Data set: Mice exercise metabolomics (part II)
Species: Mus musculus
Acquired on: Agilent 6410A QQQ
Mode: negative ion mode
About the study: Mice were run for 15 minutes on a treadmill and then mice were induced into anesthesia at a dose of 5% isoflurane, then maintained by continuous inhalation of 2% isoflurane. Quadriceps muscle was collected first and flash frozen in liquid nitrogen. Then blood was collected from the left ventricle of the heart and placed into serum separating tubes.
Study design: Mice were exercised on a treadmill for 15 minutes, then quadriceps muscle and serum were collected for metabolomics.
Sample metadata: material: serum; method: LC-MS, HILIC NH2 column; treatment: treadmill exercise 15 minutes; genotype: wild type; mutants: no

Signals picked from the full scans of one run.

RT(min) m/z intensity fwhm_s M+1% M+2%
2.51 795.554 9.5e3 5 74 30
2.51 850.567 8.5e3 5 58 -
2.51 826.674 5.4e3 4 60 -
2.52 864.577 1.6e5 5 52 -
2.52 818.586 7.3e4 4 - -
2.52 554.345 3.2e4 5 30 -
2.52 868.591 1.8e4 4 - -
2.52 804.563 1.7e4 7 47 27
2.52 820.582 1.7e4 5 - -
2.52 530.301 1.3e4 5 32 38
2.52 626.346 1.0e4 7 37 41
2.52 892.605 1.0e4 5 54 41
2.52 862.558 8.8e3 6 56 -
2.52 802.562 8.8e3 8 - -
2.52 582.375 7.6e3 5 34 -
2.52 890.589 7.5e3 5 53 -
2.52 578.334 5.5e3 6 28 -
2.52 848.598 4.8e3 5 55 -
2.52 480.308 4.8e3 6 24 -
2.52 871.685 4.8e3 4 60 -
2.52 888.575 4.2e3 5 68 -
2.54 838.540 4.2e4 7 48 -
2.54 814.543 8.2e3 8 48 -
2.54 556.326 7.6e3 5 44 49
2.54 602.318 4.5e3 9 - -
2.56 836.525 5.3e4 5 53 -
2.56 834.519 7.6e3 7 - -
2.57 790.542 1.1e6 7 49 19
2.57 788.525 3.3e5 7 47 -
2.57 774.545 2.7e5 8 46 31
2.57 772.530 1.9e5 7 48 -
2.57 770.517 2.4e4 8 50 -
2.57 812.525 1.0e4 7 50 -
2.57 327.233 9.9e3 7 25 -
2.57 810.509 9.9e3 5 52 -
2.59 762.510 1.1e6 7 47 23
2.59 746.515 6.7e5 6 46 29
2.59 786.509 1.4e5 6 48 -
2.59 766.539 1.3e5 7 43 17
2.59 760.509 4.8e4 6 46 -
2.59 784.496 8.5e3 6 58 -
2.61 738.509 5.8e4 6 45 -
2.61 722.514 4.2e4 6 44 25
2.61 700.529 1.7e4 8 47 22
2.61 734.483 8.6e3 6 47 -
2.61 736.502 8.0e3 6 46 -
2.61 698.513 6.5e3 8 - -
2.61 720.499 4.5e3 6 46 -
2.62 742.540 3.1e4 8 46 -
2.62 714.509 1.8e4 6 45 -
2.62 726.545 1.5e4 8 48 -
2.62 716.524 1.4e4 7 47 -
2.62 728.558 9.0e3 9 43 18
2.82 737.592 6.3e3 10 - -
2.86 825.604 1.0e4 8 64 28
2.86 253.093 9.3e3 32 - -
2.87 819.529 7.9e3 8 65 -
2.87 817.527 4.6e3 8 - -
2.87 841.546 4.3e3 13 - -
2.89 842.548 5.2e3 21 58 -
2.92 783.558 5.7e3 8 65 27
2.92 464.317 5.0e3 7 - -
2.94 193.071 9.1e3 36 15 -
2.96 821.538 4.6e3 18 64 -
2.97 480.310 2.4e4 8 25 5
2.97 462.300 5.6e3 8 31 -
2.99 524.279 5.8e4 8 30 15
2.99 473.283 7.1e3 7 32 9
3.01 436.284 1.1e4 8 25 7
3.01 500.279 6.8e3 8 33 15
3.01 890.638 5.8e3 9 49 25
3.02 207.070 1.4e4 152 - -
3.02 478.294 7.4e3 9 29 -
3.02 888.624 6.9e3 9 57 -
3.04 421.227 8.3e4 7 22 8
3.04 795.524 6.9e3 11 48 -
3.06 476.279 4.4e3 9 26 -
3.07 773.534 3.2e4 10 - -
3.07 452.279 1.6e4 11 25 6
3.07 769.505 6.3e3 10 55 -
3.09 771.519 1.0e4 11 - -
3.11 747.520 2.7e5 9 43 13
3.11 805.479 5.0e3 10 - -
3.11 285.102 4.3e3 99 16 -
3.12 745.504 3.8e4 10 - -
3.16 721.503 2.6e4 10 44 12
3.17 719.488 1.4e4 9 43 -
3.17 293.180 7.7e3 8 17 7
3.17 243.063 6.3e3 31 - -
3.19 693.471 5.4e3 10 38 16
3.26 279.040 1.5e4 30 14 37
3.26 248.973 7.3e3 51 - -
3.27 339.200 1.2e4 9 23 9
3.29 175.044 1.6e4 150 - -
3.31 265.148 1.7e4 9 17 9
3.34 325.185 7.9e4 10 22 7
3.42 247.042 5.4e3 51 - -
3.44 311.169 9.5e4 10 20 7
3.44 215.033 7.0e4 33 9 36
3.47 239.068 5.9e3 8 18 -
3.51 297.154 2.7e4 10 19 6
3.51 337.311 5.1e3 13 - -
3.56 499.364 6.4e3 15 36 10
3.56 311.294 5.9e3 11 25 -
3.62 309.280 2.0e4 12 24 -
3.66 331.264 1.5e4 13 30 -
3.66 914.581 6.9e3 19 27 9
3.67 365.216 4.6e3 16 30 -
3.69 909.552 1.8e5 19 54 -
3.71 327.234 2.4e5 14 23 -
3.71 911.565 1.1e5 18 45 19
3.71 363.210 9.3e3 14 25 -
3.72 329.248 7.5e4 14 22 -
3.76 885.553 8.7e5 17 51 27
3.76 307.264 1.3e4 16 22 -
3.77 283.265 2.3e5 14 19 3
3.77 907.535 1.0e4 19 57 -
3.81 943.509 5.0e3 34 - -
3.82 883.534 7.1e4 16 49 -
3.82 305.248 3.3e4 14 21 -
3.82 89.026 6.4e3 41 - -
3.84 303.234 1.8e5 11 21 -
3.84 881.519 2.8e4 14 53 -
3.84 119.035 4.8e3 95 - -
3.84 317.226 4.8e3 11 - -
3.84 871.535 4.4e3 15 54 -
3.86 281.250 8.2e5 11 19 -
3.87 269.249 1.6e4 12 18 -
3.89 857.520 4.6e4 11 49 -
3.89 301.218 3.8e4 10 23 -
3.89 861.550 3.5e4 12 49 -
3.91 859.532 2.2e4 11 42 -
3.94 279.234 3.9e5 12 18 -
3.94 835.534 3.5e4 11 48 -
3.94 833.519 2.4e4 11 47 -
3.96 267.233 1.0e4 14 21 -
3.97 255.234 9.7e5 13 17 2
3.97 807.503 5.5e3 14 47 -
3.97 351.221 5.4e3 13 25 -
3.99 809.518 6.0e3 12 48 16
4.01 277.218 2.2e4 15 22 -
4.07 310.127 2.8e4 24 - -
4.11 253.218 1.2e5 16 17 -
4.14 241.218 1.3e4 15 19 -
4.16 367.106 3.1e4 22 17 -
4.17 366.109 7.8e3 21 - -
4.29 227.202 3.2e4 17 16 2
4.31 239.129 6.7e3 17 18 -
4.31 509.289 4.2e3 19 31 12
4.32 157.037 5.5e3 37 - -
4.44 166.038 1.1e4 64 - -
4.44 172.992 4.9e3 12 13 -
4.64 299.092 5.3e3 65 15 -
4.69 88.041 2.0e5 62 4 -
4.69 199.171 5.6e3 22 - -
4.72 112.052 7.2e3 60 - -
4.72 297.108 4.5e3 49 16 -
4.74 261.132 6.4e3 53 - -
4.77 130.064 2.4e5 63 6 -
4.81 690.316 7.2e3 45 - -
4.92 283.114 1.8e4 67 - -
4.92 472.178 8.1e3 48 - -
4.97 116.073 1.4e4 35 - -
4.99 291.168 8.5e3 24 - -
5.09 980.017 5.0e4 156 24 -
5.11 895.319 4.9e3 79 39 -
5.14 293.184 2.0e4 5 18 -
5.17 379.091 7.7e3 5 - -
5.24 955.972 2.2e4 361 - -
5.24 978.978 1.0e4 3 - -
5.24 116.072 9.2e3 10 6 -
5.24 957.970 8.9e3 333 19 -
5.24 996.011 7.2e3 264 - -
5.24 805.986 5.6e3 90 - -
5.24 196.075 4.6e3 20 - -
5.26 255.234 8.1e3 20 - -
5.29 215.034 9.2e3 22 10 -
5.31 165.076 4.4e3 15 - -
5.34 203.084 1.2e4 18 - -
5.34 179.057 1.0e4 16 11 -
5.39 171.140 5.4e3 22 - -
5.47 148.045 9.5e3 36 - -
5.52 242.081 5.4e3 36 - -
5.54 292.074 5.5e3 36 - -
5.59 139.008 8.0e3 17 7 -
5.62 377.087 2.9e4 42 - -
5.64 255.234 7.5e3 239 - -
5.69 378.090 4.8e3 40 - -
5.71 379.085 1.1e4 42 - -
5.82 882.528 1.7e4 21 53 29
5.84 157.125 3.1e4 24 12 -
5.84 848.545 7.0e3 22 56 24
5.86 880.514 1.8e4 20 55 -
5.92 212.004 5.8e3 14 11 -
5.99 135.033 1.2e4 43 - -
6.06 834.531 5.7e5 24 50 26
6.07 856.512 4.9e3 29 - -
6.12 892.488 5.1e3 31 53 63
6.19 832.514 2.4e4 15 53 -
6.21 810.530 3.9e4 13 48 -
